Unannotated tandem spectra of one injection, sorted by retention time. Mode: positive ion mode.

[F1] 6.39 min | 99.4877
87.981 / 14
89.933 / 10
96.986 / 100
97.983 / 10

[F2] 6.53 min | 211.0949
86.071 / 17
109.037 / 6
114.070 / 7
119.033 / 6
126.023 / 9
137.075 / 6
138.098 / 13
183.108 / 6
193.032 / 7
211.094 / 100

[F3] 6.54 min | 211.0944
85.082 / 4
86.077 / 6
94.036 / 3
98.036 / 7
119.033 / 6
153.133 / 4
154.036 / 14
164.104 / 3
183.103 / 10
211.094 / 100

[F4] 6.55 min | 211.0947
86.074 / 9
86.097 / 7
114.066 / 8
138.093 / 16
168.036 / 6
169.061 / 6
183.110 / 11
184.103 / 4
194.106 / 5
211.096 / 100

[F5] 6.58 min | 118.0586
92.920 / 2
94.921 / 11
97.008 / 4
97.991 / 5
100.015 / 2
104.916 / 2
105.996 / 5
112.923 / 4
118.057 / 100

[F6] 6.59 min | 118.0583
76.914 / 12
85.927 / 3
87.025 / 4
93.944 / 5
94.923 / 10
102.920 / 5
118.058 / 100

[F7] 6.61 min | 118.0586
76.899 / 3
76.918 / 6
94.921 / 17
96.989 / 8
112.925 / 3
118.058 / 100

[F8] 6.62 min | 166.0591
81.023 / 8
121.999 / 10
122.038 / 8
124.031 / 15
124.057 / 82
125.041 / 21
138.052 / 8
148.052 / 29
148.990 / 8
166.063 / 100

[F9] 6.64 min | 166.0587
84.020 / 5
94.032 / 7
107.032 / 4
120.053 / 13
123.064 / 7
124.058 / 100
125.039 / 13
125.057 / 23
140.024 / 6
166.060 / 50

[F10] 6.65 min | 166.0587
107.038 / 6
120.055 / 20
123.061 / 8
124.020 / 5
124.035 / 4
124.058 / 71
125.054 / 21
148.058 / 6
149.026 / 4
166.059 / 100

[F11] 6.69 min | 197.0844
85.030 / 5
124.060 / 5
124.081 / 5
151.090 / 4
154.042 / 6
169.098 / 12
172.956 / 6
173.938 / 6
192.887 / 6
197.086 / 100

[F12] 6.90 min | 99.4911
76.915 / 5
87.987 / 19
96.990 / 100
97.986 / 4

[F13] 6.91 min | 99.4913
78.981 / 7
80.956 / 9
87.985 / 26
92.983 / 8
96.989 / 100

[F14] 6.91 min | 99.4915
87.983 / 14
92.924 / 5
96.989 / 100
97.987 / 13

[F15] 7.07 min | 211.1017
86.078 / 9
88.085 / 6
98.038 / 14
136.068 / 6
138.098 / 9
169.922 / 9
171.038 / 6
183.113 / 12
185.127 / 8
211.103 / 100

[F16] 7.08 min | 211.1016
82.005 / 6
86.075 / 11
98.040 / 10
100.059 / 7
138.102 / 12
150.043 / 10
153.032 / 11
168.049 / 8
168.100 / 7
211.103 / 100

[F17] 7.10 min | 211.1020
82.035 / 5
87.085 / 4
96.025 / 4
98.043 / 14
138.083 / 17
155.076 / 6
155.129 / 6
168.026 / 4
168.046 / 10
211.104 / 100

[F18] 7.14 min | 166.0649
83.042 / 4
120.054 / 5
124.026 / 5
124.061 / 100
125.045 / 11
125.066 / 5
140.102 / 5
148.056 / 4
149.034 / 4
166.065 / 61

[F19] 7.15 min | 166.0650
84.022 / 6
107.024 / 8
120.051 / 11
123.057 / 6
124.062 / 74
125.053 / 13
126.014 / 7
126.034 / 5
126.130 / 4
166.066 / 100

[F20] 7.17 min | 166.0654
83.046 / 9
84.029 / 9
107.038 / 7
120.015 / 5
120.061 / 12
124.062 / 65
125.059 / 6
125.073 / 8
148.072 / 5
166.064 / 100

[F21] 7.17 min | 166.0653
82.009 / 6
83.043 / 6
84.938 / 7
102.927 / 7
115.941 / 6
120.064 / 9
123.064 / 12
124.061 / 64
125.050 / 13
166.064 / 100

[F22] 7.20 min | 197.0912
85.026 / 6
98.042 / 17
124.066 / 5
124.090 / 7
154.039 / 9
154.064 / 6
154.101 / 6
169.106 / 8
180.022 / 7
197.092 / 100

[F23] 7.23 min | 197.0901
98.037 / 6
124.086 / 11
133.947 / 7
137.064 / 13
154.043 / 15
159.004 / 8
166.050 / 8
169.102 / 12
179.069 / 8
197.093 / 100

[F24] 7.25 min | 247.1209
107.937 / 13
124.064 / 100
137.032 / 14
148.071 / 12
165.064 / 17
183.949 / 11
199.961 / 11
201.071 / 11
203.105 / 19
221.105 / 16

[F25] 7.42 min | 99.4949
87.990 / 59
88.010 / 10
96.990 / 100
97.990 / 40

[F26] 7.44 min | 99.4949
74.924 / 7
87.986 / 7
96.993 / 100
97.080 / 8
97.992 / 17

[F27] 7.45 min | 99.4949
87.989 / 34
89.930 / 7
96.992 / 100
97.991 / 29

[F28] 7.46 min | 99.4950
87.989 / 35
92.928 / 5
96.992 / 100

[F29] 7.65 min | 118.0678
75.911 / 5
76.920 / 13
94.927 / 3
99.997 / 7
112.933 / 5
112.945 / 7
118.068 / 100

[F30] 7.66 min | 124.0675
83.033 / 1
83.048 / 4
92.924 / 1
97.062 / 1
106.057 / 1
124.067 / 100

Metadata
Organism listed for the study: Escherichia coli
MS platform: maXis 4G
Sample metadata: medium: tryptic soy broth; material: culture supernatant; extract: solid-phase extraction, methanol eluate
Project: AMG Bloom Attack
